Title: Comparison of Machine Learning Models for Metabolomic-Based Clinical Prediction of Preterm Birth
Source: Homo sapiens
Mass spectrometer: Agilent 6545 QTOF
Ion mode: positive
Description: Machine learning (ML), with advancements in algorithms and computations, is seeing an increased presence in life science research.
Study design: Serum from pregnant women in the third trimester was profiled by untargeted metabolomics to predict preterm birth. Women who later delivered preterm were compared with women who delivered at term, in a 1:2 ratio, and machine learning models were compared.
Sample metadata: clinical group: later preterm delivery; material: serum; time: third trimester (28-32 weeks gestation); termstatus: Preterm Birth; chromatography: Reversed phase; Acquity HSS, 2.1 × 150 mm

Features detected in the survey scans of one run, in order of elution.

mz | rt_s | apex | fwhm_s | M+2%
155.038 | 351 | 2.5e3 | 4 | -
360.057 | 351 | 2.4e3 | 3 | -
219.089 | 351 | 1.4e3 | 3 | -
298.172 | 351 | 1.3e3 | 3 | -
117.091 | 351 | 1.1e3 | 4 | -
455.170 | 351 | 7.5e2 | 3 | -
140.068 | 351 | 7.4e2 | 6 | -
90.976 | 351 | 6.9e2 | 4 | -
203.110 | 351 | 6.6e2 | 5 | -
296.107 | 351 | 6.3e2 | 3 | -
331.617 | 351 | 5.8e2 | 4 | -
567.166 | 351 | 5.6e2 | 4 | -
428.044 | 351 | 5.3e2 | 3 | -
332.119 | 351 | 5.2e2 | 4 | -
432.163 | 351 | 5.1e2 | 3 | -
382.038 | 351 | 4.8e2 | 3 | -
487.181 | 351 | 4.6e2 | 3 | -
365.049 | 351 | 4.5e2 | 4 | -
188.000 | 351 | 2.7e3 | 6 | -
419.194 | 351 | 2.0e3 | 4 | -
229.075 | 351 | 1.9e3 | 4 | -
297.062 | 351 | 1.8e3 | 4 | -
291.051 | 351 | 1.5e3 | 4 | -
403.228 | 351 | 1.3e3 | 4 | -
327.143 | 351 | 7.7e2 | 5 | -
462.023 | 351 | 6.0e2 | 8 | -
469.192 | 351 | 5.9e2 | 3 | -
314.147 | 351 | 5.0e2 | 3 | -
426.676 | 351 | 4.7e2 | 3 | -
341.190 | 351 | 4.6e2 | 4 | -
175.954 | 351 | 4.1e2 | 2 | -
324.134 | 352 | 1.3e3 | 4 | -
313.148 | 352 | 1.3e3 | 3 | -
293.073 | 352 | 8.5e2 | 4 | -
345.157 | 352 | 8.4e2 | 3 | -
533.187 | 352 | 6.2e2 | 3 | -
277.084 | 352 | 5.8e2 | 5 | -
259.101 | 352 | 4.7e2 | 6 | -
226.951 | 352 | 4.5e2 | 3 | -
298.087 | 352 | 4.5e2 | 3 | -
218.589 | 352 | 7.2e2 | 4 | -
336.085 | 352 | 5.7e2 | 6 | -
220.087 | 352 | 5.5e2 | 4 | -
375.234 | 352 | 2.0e3 | 9 | -
161.065 | 352 | 1.5e3 | 8 | -
112.991 | 352 | 9.5e2 | 8 | -
203.066 | 352 | 5.4e2 | 3 | -
156.050 | 353 | 5.3e2 | 8 | -
581.349 | 353 | 1.9e3 | 7 | -
329.192 | 353 | 1.8e3 | 5 | -
136.056 | 353 | 1.7e3 | 8 | -
156.068 | 353 | 1.1e3 | 9 | -
86.518 | 353 | 7.0e2 | 9 | -
241.104 | 353 | 2.3e3 | 4 | -
283.151 | 353 | 1.8e3 | 8 | -
507.276 | 353 | 5.2e2 | 10 | -
237.109 | 354 | 1.2e3 | 9 | -
196.131 | 354 | 7.1e2 | 4 | -
100.083 | 354 | 4.1e2 | 5 | -
265.104 | 354 | 1.0e3 | 4 | -
129.090 | 354 | 4.4e2 | 3 | -
98.976 | 354 | 4.2e2 | 5 | -
137.551 | 354 | 4.2e2 | 7 | -
179.599 | 354 | 7.7e2 | 3 | -
263.126 | 354 | 6.4e2 | 9 | -
274.658 | 354 | 5.4e2 | 2 | -
245.115 | 355 | 4.1e2 | 4 | -
123.081 | 355 | 1.0e3 | 4 | -
105.052 | 355 | 4.6e2 | 4 | -
551.302 | 355 | 4.2e2 | 7 | -
181.122 | 355 | 4.7e2 | 3 | -
279.156 | 356 | 1.4e3 | 9 | -
156.138 | 356 | 8.8e2 | 3 | -
355.125 | 356 | 6.6e2 | 3 | -
251.125 | 356 | 1.3e3 | 10 | -
229.141 | 356 | 1.2e3 | 3 | -
625.375 | 356 | 1.1e3 | 8 | -
374.213 | 356 | 8.9e2 | 5 | -
273.167 | 357 | 1.1e3 | 4 | -
179.105 | 357 | 1.1e3 | 4 | -
223.130 | 357 | 2.7e3 | 4 | -
464.190 | 357 | 5.2e2 | 3 | -
245.174 | 357 | 4.6e2 | 3 | -
279.120 | 357 | 4.2e2 | 9 | -
152.016 | 358 | 7.3e2 | 3 | -
327.177 | 358 | 1.0e3 | 4 | -
169.086 | 358 | 4.8e2 | 8 | -
157.122 | 359 | 6.6e2 | 4 | -
287.182 | 359 | 1.7e3 | 5 | -
195.099 | 359 | 1.4e3 | 3 | -
139.112 | 359 | 9.1e2 | 4 | -
144.138 | 359 | 1.4e3 | 3 | -
209.078 | 359 | 1.1e3 | 4 | -
333.143 | 359 | 9.1e2 | 3 | -
211.094 | 359 | 4.1e2 | 6 | -
325.160 | 360 | 6.8e2 | 11 | -
224.127 | 360 | 6.6e2 | 5 | -
346.196 | 361 | 5.5e2 | 9 | -
240.099 | 361 | 4.6e2 | 3 | -
219.098 | 361 | 7.2e2 | 8 | -
669.401 | 361 | 5.5e2 | 8 | -
343.171 | 361 | 4.2e2 | 5 | -
295.151 | 362 | 1.1e3 | 8 | -
280.018 | 362 | 8.0e2 | 3 | -
464.290 | 362 | 7.0e2 | 8 | -
217.047 | 362 | 4.2e2 | 2 | -
149.023 | 363 | 9.0e2 | 3 | -
257.136 | 363 | 5.6e2 | 9 | -
181.122 | 363 | 6.3e2 | 6 | -
142.122 | 363 | 4.5e2 | 6 | -
177.148 | 364 | 6.2e2 | 3 | -
247.153 | 365 | 1.3e3 | 5 | -
223.094 | 365 | 8.3e2 | 16 | -
261.106 | 365 | 7.7e2 | 4 | -
163.568 | 365 | 1.8e3 | 4 | -
309.130 | 365 | 1.5e3 | 6 | -
313.161 | 365 | 7.1e2 | 4 | -
108.052 | 365 | 5.1e2 | 3 | -
291.117 | 366 | 2.0e3 | 4 | -
143.054 | 366 | 1.2e3 | 3 | -
251.125 | 366 | 1.9e3 | 4 | -
236.127 | 366 | 5.5e2 | 4 | -
237.146 | 366 | 1.5e3 | 6 | -
368.208 | 366 | 6.5e2 | 7 | -
244.026 | 366 | 6.3e2 | 4 | -
222.044 | 366 | 4.3e2 | 4 | -
317.192 | 367 | 6.1e2 | 3 | -
235.093 | 367 | 5.1e2 | 4 | -
172.133 | 367 | 5.0e2 | 3 | -
253.104 | 367 | 5.0e2 | 5 | -
239.161 | 367 | 1.9e3 | 3 | -
283.151 | 367 | 3.1e3 | 4 | -
271.149 | 368 | 2.0e3 | 4 | -
255.120 | 368 | 1.2e3 | 4 | -
178.086 | 368 | 7.5e2 | 4 | -
433.239 | 368 | 4.3e2 | 6 | -
390.221 | 369 | 5.0e2 | 8 | -
277.103 | 369 | 4.7e2 | 2 | -
141.554 | 369 | 4.1e2 | 2 | -
202.099 | 369 | 1.0e3 | 3 | -
225.110 | 369 | 9.3e2 | 5 | -
224.081 | 370 | 4.3e2 | 2 | -
204.099 | 370 | 3.0e3 | 3 | -
296.147 | 370 | 4.7e2 | 6 | -
285.096 | 371 | 9.3e2 | 3 | -
125.096 | 371 | 8.4e2 | 4 | -
412.234 | 371 | 5.0e2 | 7 | -
303.119 | 372 | 1.7e3 | 3 | -
233.075 | 372 | 9.6e2 | 3 | -
134.546 | 372 | 7.0e2 | 3 | -
552.342 | 372 | 6.7e2 | 8 | -
343.171 | 372 | 4.1e2 | 4 | -
211.093 | 372 | 2.2e3 | 3 | -
265.140 | 372 | 1.3e3 | 14 | -
551.339 | 373 | 2.7e3 | 9 | -
209.078 | 373 | 5.7e2 | 4 | -
233.114 | 374 | 2.2e3 | 8 | -
596.368 | 374 | 6.9e2 | 8 | -
238.107 | 374 | 5.9e2 | 3 | -
357.187 | 374 | 2.6e3 | 3 | -
241.140 | 374 | 1.4e3 | 4 | -
177.006 | 374 | 5.6e2 | 75 | -
595.365 | 375 | 2.3e3 | 8 | -
305.135 | 375 | 5.0e2 | 6 | -
302.232 | 375 | 8.9e2 | 3 | -
236.128 | 375 | 8.7e2 | 4 | -
239.162 | 375 | 2.5e3 | 4 | -
341.192 | 375 | 8.1e2 | 4 | -
180.048 | 376 | 9.4e2 | 3 | -
231.099 | 376 | 6.3e2 | 7 | -
197.078 | 377 | 1.1e3 | 4 | -
225.146 | 377 | 7.5e2 | 4 | -
183.149 | 377 | 8.4e2 | 3 | -
285.130 | 377 | 4.2e2 | 4 | -
521.291 | 378 | 4.4e2 | 10 | -
127.073 | 378 | 4.3e2 | 20 | -
122.096 | 378 | 4.3e2 | 9 | -
639.391 | 378 | 1.6e3 | 8 | -
249.109 | 379 | 1.3e3 | 5 | -
289.101 | 379 | 7.2e2 | 3 | -
311.181 | 379 | 5.5e2 | 18 | -
307.150 | 379 | 4.2e2 | 33 | -
68.993 | 379 | 1.5e3 | 90 | -
105.033 | 379 | 9.3e2 | 3 | -
303.119 | 379 | 8.9e2 | 5 | -
279.155 | 379 | 1.1e3 | 21 | -
227.127 | 379 | 6.2e2 | 6 | -
640.394 | 379 | 4.7e2 | 9 | -
169.086 | 379 | 4.5e2 | 9 | -
323.145 | 380 | 6.2e2 | 12 | -
302.031 | 380 | 5.2e2 | 3 | -
565.317 | 380 | 4.3e2 | 8 | -
223.093 | 380 | 9.4e2 | 5 | -
261.109 | 381 | 2.1e3 | 4 | -
683.417 | 381 | 8.3e2 | 7 | -
363.215 | 381 | 4.5e2 | 2 | -
139.112 | 381 | 4.3e2 | 2 | -
235.130 | 381 | 2.0e3 | 8 | -
353.203 | 381 | 8.8e2 | 9 | -
104.008 | 381 | 4.2e2 | 52 | -
